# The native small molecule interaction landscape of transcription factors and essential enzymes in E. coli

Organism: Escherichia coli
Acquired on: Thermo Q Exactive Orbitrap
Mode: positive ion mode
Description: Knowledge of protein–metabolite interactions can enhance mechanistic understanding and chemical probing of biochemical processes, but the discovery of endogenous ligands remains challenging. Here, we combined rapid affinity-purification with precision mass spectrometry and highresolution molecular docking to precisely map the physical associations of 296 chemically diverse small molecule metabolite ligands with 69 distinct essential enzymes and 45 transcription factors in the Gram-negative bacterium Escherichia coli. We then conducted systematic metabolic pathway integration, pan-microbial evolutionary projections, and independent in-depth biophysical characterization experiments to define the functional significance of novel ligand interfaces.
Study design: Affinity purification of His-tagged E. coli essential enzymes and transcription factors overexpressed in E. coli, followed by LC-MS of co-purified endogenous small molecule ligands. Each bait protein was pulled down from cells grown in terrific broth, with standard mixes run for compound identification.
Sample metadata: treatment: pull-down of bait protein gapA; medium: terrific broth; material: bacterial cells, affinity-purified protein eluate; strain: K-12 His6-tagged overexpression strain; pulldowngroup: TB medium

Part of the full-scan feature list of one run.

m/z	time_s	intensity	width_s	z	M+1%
120.123	9	2.3e4	9	-	-
498.793	11	4.0e4	13	-	-
504.081	11	3.5e4	15	-	-
268.248	13	3.0e4	9	-	-
339.007	16	4.0e4	18	-	-
283.019	17	2.5e4	12	-	-
235.331	18	3.8e4	6	-	-
403.979	20	4.3e4	14	-	-
130.987	20	2.9e4	8	-	-
105.131	21	4.0e4	6	-	-
164.929	21	2.5e4	8	-	-
133.974	22	2.8e4	14	-	-
877.816	24	3.2e4	13	-	-
193.050	24	2.9e4	13	-	-
352.826	25	3.4e4	8	-	-
162.148	25	3.3e4	21	-	-
129.957	25	2.4e4	10	-	-
290.882	26	3.3e4	14	-	-
201.232	29	4.7e4	15	-	-
248.888	29	4.2e4	8	-	-
118.157	30	8.7e4	10	-	-
279.172	30	4.6e4	14	-	-
120.123	31	4.1e4	13	-	-
248.128	31	2.8e4	24	-	-
203.243	33	8.6e4	8	-	-
306.170	33	4.8e4	18	-	-
365.192	33	3.6e4	12	-	-
246.863	33	3.3e4	12	-	-
1391.289	33	3.3e4	9	-	-
184.888	35	9.0e4	45	-	-
241.231	35	5.5e4	12	-	-
296.186	35	3.5e4	8	-	-
305.099	36	4.6e4	17	-	-
279.179	36	3.6e4	6	-	-
152.070	36	3.4e4	24	-	-
183.042	39	3.3e4	21	-	-
403.980	42	3.7e4	12	-	-
118.087	43	7.8e4	8	-	-
202.083	43	2.7e4	9	-	-
202.068	44	3.9e4	14	-	-
